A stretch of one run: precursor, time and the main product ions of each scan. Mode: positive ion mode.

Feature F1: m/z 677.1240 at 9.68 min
87.0464, 23
115.0732, 13
117.0906, 43
157.1060, 23
175.1306, 17
190.9072, 27
214.1371, 27
244.1628, 20
247.1596, 15
293.9317, 14
301.2029, 25
315.2071, 15
380.2364, 17
387.2488, 18
395.2193, 17
409.2770, 17
435.9608, 14
460.2615, 18
495.3232, 15
496.8413, 17
525.3660, 16
633.6879, 15
646.2401, 19
669.4314, 16
674.5555, 14
674.6349, 22
675.4744, 54
677.1251, 100

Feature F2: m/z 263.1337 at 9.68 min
175.9742, 5
179.1790, 5
192.8671, 6
212.8735, 6
219.0224, 5
233.8975, 6
235.8961, 5
238.8752, 4
241.1380, 7
243.8937, 6
251.9106, 9
255.9115, 5
256.8893, 13
258.8899, 6
261.1281, 100
263.1303, 28

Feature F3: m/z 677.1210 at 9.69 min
115.0697, 30
117.0929, 24
149.1332, 12
173.0685, 19
198.1111, 15
215.1457, 20
237.8156, 20
238.1017, 12
247.1528, 19
247.8270, 20
295.8560, 12
330.2115, 12
428.3032, 12
429.2832, 12
458.8096, 15
484.6581, 15
493.3041, 14
495.3069, 14
546.3759, 21
603.4454, 12
631.4635, 13
648.7738, 14
673.4407, 19
674.4266, 15
674.9012, 14
675.0054, 15
675.3856, 63
677.1235, 100

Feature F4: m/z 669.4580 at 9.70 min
107.9675, 8
117.0922, 17
166.1301, 8
174.0755, 10
175.1407, 16
186.1233, 16
215.1435, 15
217.0770, 8
261.1309, 7
263.0914, 7
267.1748, 9
309.1358, 7
312.2603, 8
333.1627, 10
384.3878, 10
422.2495, 12
463.1216, 8
496.3329, 9
514.3585, 8
561.3478, 11
654.9525, 8
666.1741, 9
666.4493, 9
666.6917, 8
667.4084, 12
667.4563, 100
667.5659, 8
667.7852, 98

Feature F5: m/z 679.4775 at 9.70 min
81.0276, 11
115.0726, 12
117.0997, 10
157.1038, 18
175.1327, 15
185.1156, 12
186.1228, 14
215.1453, 13
244.1676, 25
247.8310, 15
273.1802, 8
305.8701, 12
363.9165, 7
379.2317, 11
380.2438, 7
410.2684, 9
421.2672, 9
438.2721, 7
496.8489, 8
583.3922, 11
631.9536, 7
676.7856, 100
677.1218, 95
677.3587, 9
677.4573, 66
677.5433, 9
677.7797, 28
679.4771, 8

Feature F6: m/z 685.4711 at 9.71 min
115.0716, 52
190.9060, 45
191.1839, 62
247.8298, 52
273.1943, 53
285.8506, 66
302.2055, 50
335.1967, 47
359.2447, 40
372.9827, 41
393.0029, 43
559.5114, 50
561.3749, 59
563.3822, 40
611.9181, 41
655.4638, 59
666.9056, 64
681.7881, 52
682.0020, 62
682.7750, 50
683.4736, 100

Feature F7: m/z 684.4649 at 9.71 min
137.1093, 8
157.1047, 11
209.0752, 8
235.1664, 9
237.1140, 9
246.1792, 9
248.1607, 10
302.2126, 13
480.7032, 8
519.1357, 8
525.3350, 8
543.3882, 10
554.3689, 9
609.3966, 10
622.4222, 14
654.1032, 12
659.9737, 11
678.0670, 8
680.5068, 10
681.0110, 63
681.2235, 24
681.4360, 14
681.5170, 100
681.6343, 8
682.0182, 16
682.1244, 10
682.4636, 10
684.4672, 21

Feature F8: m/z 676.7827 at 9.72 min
81.0316, 31
115.0789, 20
117.0874, 38
156.0320, 16
206.1420, 20
215.1515, 16
230.1425, 21
233.1711, 45
235.1694, 20
244.1642, 34
247.8340, 18
248.1682, 20
276.8401, 20
301.1946, 22
302.2112, 28
307.7021, 19
409.7695, 31
466.3129, 28
466.7976, 19
496.3199, 27
563.3689, 24
583.8976, 17
607.4104, 22
672.7917, 23
673.4736, 39
674.4550, 22
676.7833, 100

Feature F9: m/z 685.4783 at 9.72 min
81.0292, 82
117.0931, 100
125.1322, 55
145.1016, 52
163.0941, 47
175.1322, 74
179.1110, 52
215.1396, 42
271.1894, 58
307.2619, 47
402.2604, 48
409.2631, 92
429.2914, 92
438.3050, 47
495.8124, 50
563.3742, 44
584.3956, 58
649.8706, 52
663.0847, 48
663.4593, 58
673.6596, 55
677.5050, 45
679.4569, 58
681.4614, 73
681.9741, 52
682.4595, 50
683.5011, 48
683.9775, 58

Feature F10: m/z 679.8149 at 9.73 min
81.0337, 18
116.0773, 9
117.0918, 8
156.0970, 10
157.1237, 9
214.1326, 14
227.8116, 11
243.1562, 10
247.8274, 15
248.1628, 11
273.1949, 12
302.2094, 9
325.2195, 8
351.2175, 8
381.2739, 8
389.2422, 9
409.2635, 13
429.2883, 8
438.2755, 10
496.3248, 9
525.3445, 12
676.7809, 69
676.9844, 8
677.1241, 63
677.3956, 8
677.4547, 100
677.7950, 28
678.1201, 21

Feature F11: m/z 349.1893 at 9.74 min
136.9752, 49
169.0958, 60
181.9507, 40
281.0034, 53
291.1672, 40
296.2010, 30
298.1233, 66
313.0068, 40
320.1736, 36
347.1191, 51
347.1666, 100

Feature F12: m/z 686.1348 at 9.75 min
137.1055, 7
175.1306, 16
195.1545, 7
214.1368, 7
215.1451, 12
233.1765, 12
247.1598, 15
247.8273, 15
273.1868, 8
305.8766, 8
340.9994, 7
544.3336, 8
554.3804, 13
579.7339, 7
619.1036, 7
644.2849, 9
670.4744, 12
679.4857, 10
683.3714, 9
683.4711, 10
683.9529, 9
684.3235, 7
684.4590, 43
686.1293, 100

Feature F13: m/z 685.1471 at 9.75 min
117.0911, 45
186.1224, 54
195.1449, 57
219.1580, 43
226.9444, 48
233.1105, 52
233.1842, 70
264.1697, 46
281.0132, 45
349.1736, 57
363.9117, 48
402.4947, 45
422.2778, 84
473.2744, 57
474.7693, 50
479.3318, 57
506.3497, 52
516.3655, 55
522.4645, 64
631.9018, 57
676.9991, 79
679.8319, 57
680.5066, 61
680.8864, 57
681.5182, 100
681.7073, 96
682.1268, 64

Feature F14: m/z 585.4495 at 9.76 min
110.9985, 7
133.9752, 6
135.0097, 6
146.0522, 8
165.0511, 6
167.1090, 7
190.9033, 13
244.9719, 9
248.8569, 11
249.1171, 7
254.9864, 8
277.1057, 7
309.1080, 9
355.2901, 7
357.2565, 7
361.0820, 7
364.2922, 6
387.1529, 9
393.0320, 6
400.1996, 7
402.0640, 7
415.2845, 8
483.2582, 7
520.9892, 7
567.4425, 7
583.2814, 7
583.3824, 12
585.4504, 100

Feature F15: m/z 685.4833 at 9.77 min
117.0901, 84
137.0582, 91
137.1073, 67
185.1113, 70
215.1428, 74
239.9107, 88
273.1850, 74
275.0040, 67
303.2054, 67
351.0734, 65
389.2464, 100
390.9161, 79
401.1361, 79
438.3062, 65
466.7952, 70
467.8127, 67
505.3472, 72
564.3939, 67
681.5470, 70
681.9669, 79
682.9803, 88

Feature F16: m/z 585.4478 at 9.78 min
80.9459, 2
104.9930, 2
123.0450, 3
133.9779, 2
134.9985, 2
138.0478, 2
174.0919, 3
203.0379, 2
248.8598, 2
251.1209, 2
261.1229, 3
275.8762, 2
305.0739, 2
308.2812, 2
326.9943, 2
368.9221, 2
402.3089, 2
416.7752, 4
417.2578, 2
419.2505, 3
423.2566, 3
501.9972, 3
529.3686, 3
529.4287, 2
530.3911, 3
583.2784, 5
583.4543, 3
585.4503, 100

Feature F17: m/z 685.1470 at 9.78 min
108.0846, 37
117.0920, 58
137.1034, 25
157.1023, 30
175.1293, 30
197.1198, 23
239.1634, 22
255.1160, 23
292.2134, 32
321.6991, 23
325.1640, 22
331.2298, 23
430.2961, 22
451.2675, 25
485.5807, 27
497.3248, 23
515.3785, 31
539.2971, 25
604.9707, 24
619.0353, 31
681.4578, 68
681.5107, 100
681.7361, 31
682.0065, 31
682.1061, 24
682.5261, 49
683.4791, 51
685.1569, 51

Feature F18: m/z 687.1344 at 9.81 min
81.0336, 3
175.1523, 4
186.1222, 2
215.1476, 2
247.8297, 7
273.1907, 4
302.2023, 3
305.8720, 4
319.1719, 3
325.2064, 2
344.9052, 3
351.2119, 3
383.2599, 3
389.2411, 6
505.3518, 3
516.3442, 2
622.4122, 4
655.4283, 3
684.3951, 3
684.4521, 6
684.6400, 4
684.9499, 5
685.1480, 4
685.3419, 3
685.4018, 3
685.4620, 4
685.5839, 5
687.1385, 100

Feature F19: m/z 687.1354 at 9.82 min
81.0306, 3
101.1019, 2
117.0920, 7
243.1618, 3
244.1704, 4
252.8200, 2
267.1852, 3
302.2217, 3
305.8688, 3
308.3060, 2
331.2291, 3
358.8284, 2
505.3413, 2
666.9426, 3
683.4785, 2
684.4487, 2
684.8124, 3
684.9709, 6
685.1691, 2
685.2755, 4
685.3422, 2
685.4335, 10
687.1364, 100

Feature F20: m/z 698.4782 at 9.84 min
81.0317, 9
157.1101, 11
166.1270, 10
190.8965, 8
215.1473, 10
337.2201, 9
354.1963, 11
369.2337, 9
389.2621, 11
407.2559, 9
488.3206, 11
518.9822, 9
524.3375, 10
528.2235, 10
572.9921, 9
582.3810, 20
584.8825, 9
604.0884, 9
630.9398, 11
692.3600, 11
694.9713, 14
695.2286, 15
695.4771, 28
695.9623, 17
696.1418, 41
696.4719, 100
696.5251, 12
696.7968, 44

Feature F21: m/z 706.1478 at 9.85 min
115.0739, 18
118.0972, 11
162.9546, 12
173.1742, 12
233.1760, 11
244.1636, 23
247.1606, 13
247.8320, 14
278.9433, 11
293.1960, 12
299.1885, 12
336.7172, 16
340.8971, 11
383.2448, 12
384.2647, 12
388.9069, 12
415.9429, 13
467.3095, 18
505.3317, 20
563.3780, 14
703.4066, 11
703.4980, 23
704.4946, 12
706.1418, 100

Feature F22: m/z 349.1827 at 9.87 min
159.0829, 4
185.0910, 4
188.0712, 5
199.0065, 5
199.2048, 3
222.9664, 5
272.9362, 5
284.8941, 4
288.1710, 6
289.0835, 5
306.1636, 6
333.2034, 3
347.1764, 6
347.2195, 8
349.1871, 100

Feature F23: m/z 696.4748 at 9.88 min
109.0963, 9
115.0754, 21
117.0903, 18
137.1048, 9
157.1037, 15
175.1324, 12
190.9028, 16
202.0436, 10
257.1624, 18
267.1776, 16
271.1556, 9
285.8561, 13
327.1346, 9
354.9372, 9
372.2290, 10
437.2812, 19
437.7805, 14
485.8404, 10
524.8593, 12
567.0405, 10
583.3956, 14
605.9093, 9
670.9496, 14
693.1261, 9
693.4833, 14
694.4684, 18
694.9611, 25
696.4659, 100

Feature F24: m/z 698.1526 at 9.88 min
87.0467, 11
117.0964, 11
175.1404, 16
206.1387, 11
247.1548, 9
286.8549, 9
302.0682, 10
313.0425, 13
313.2098, 12
322.2087, 9
347.1320, 10
380.2458, 16
391.2472, 16
438.2865, 17
459.2936, 10
467.3004, 21
539.6913, 9
613.8812, 10
641.4216, 13
652.9902, 10
670.7294, 9
693.7034, 9
695.0777, 12
695.4589, 12
695.9681, 28
696.1266, 69
696.2112, 17
696.4669, 100

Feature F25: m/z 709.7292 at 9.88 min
81.0325, 5
95.0893, 7
115.0743, 5
137.1090, 6
149.1362, 5
215.0826, 5
283.1521, 5
284.8175, 5
330.2365, 7
365.9841, 6
387.2287, 5
445.3169, 7
446.2685, 6
463.3004, 6
525.3498, 5
657.4484, 6
670.4367, 5
692.4840, 5
695.4689, 6
699.1678, 5
705.8215, 24
706.1497, 100
706.4800, 47
706.8203, 53
706.9722, 8
707.1425, 39
707.4855, 21
707.8660, 5

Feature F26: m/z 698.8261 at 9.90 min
101.0949, 10
186.1345, 8
190.9015, 8
195.0090, 8
264.1866, 10
273.1840, 17
301.1994, 14
305.8625, 16
313.2161, 13
322.2286, 8
331.2126, 12
379.2600, 14
403.7584, 9
438.2624, 9
453.0077, 9
458.2975, 9
493.1370, 8
657.9052, 10
679.4676, 8
681.1277, 10
695.4613, 15
695.7275, 16
696.1266, 51
696.2208, 10
696.4741, 100
696.7998, 47
696.8819, 8
697.1418, 51

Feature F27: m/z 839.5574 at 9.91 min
109.1009, 12
115.0762, 20
173.0782, 14
215.1702, 12
225.1083, 11
228.1450, 12
305.8615, 13
309.2529, 9
335.2261, 10
380.2460, 10
400.2718, 11
412.8055, 9
708.4770, 11
728.7300, 12
786.5349, 11
788.8750, 12
789.0219, 10
798.5619, 10
804.5436, 10
830.9395, 10
835.5643, 18
836.0211, 15
836.5806, 14
836.9050, 19
837.2523, 26
837.5699, 26
837.9264, 33
839.5622, 100

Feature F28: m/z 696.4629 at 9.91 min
81.0285, 9
99.0770, 28
139.1180, 10
157.1029, 16
175.1335, 13
186.1353, 19
190.9025, 11
204.0700, 8
244.1688, 8
281.1707, 9
285.8554, 20
321.1944, 9
325.2102, 9
329.1871, 10
358.8504, 10
371.2533, 9
426.3029, 10
432.8504, 9
436.3102, 9
467.3042, 8
525.8531, 10
612.9136, 10
677.4650, 8
692.1395, 9
693.2615, 8
693.4160, 10
693.4715, 22
696.4677, 100

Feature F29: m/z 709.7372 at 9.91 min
197.1182, 7
209.0828, 7
215.1418, 8
250.9256, 7
309.2728, 7
323.1387, 5
428.3104, 6
513.4801, 7
539.2950, 7
569.6516, 5
594.7839, 7
670.9551, 6
705.8146, 18
705.9609, 5
706.1496, 95
706.4860, 100
706.5684, 5
706.7230, 14
706.8170, 66
707.1459, 18
707.2410, 7
707.4863, 39
707.7984, 7
708.1336, 6
709.7405, 34

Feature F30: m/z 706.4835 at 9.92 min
81.0305, 6
228.8203, 6
287.1939, 5
305.2228, 5
329.1972, 5
380.7722, 6
455.2764, 5
554.3704, 6
554.8721, 5
566.0473, 5
613.4146, 5
660.7751, 5
703.3566, 7
703.4656, 11
703.5089, 10
703.9609, 6
704.4965, 15
704.9715, 5
706.4818, 100
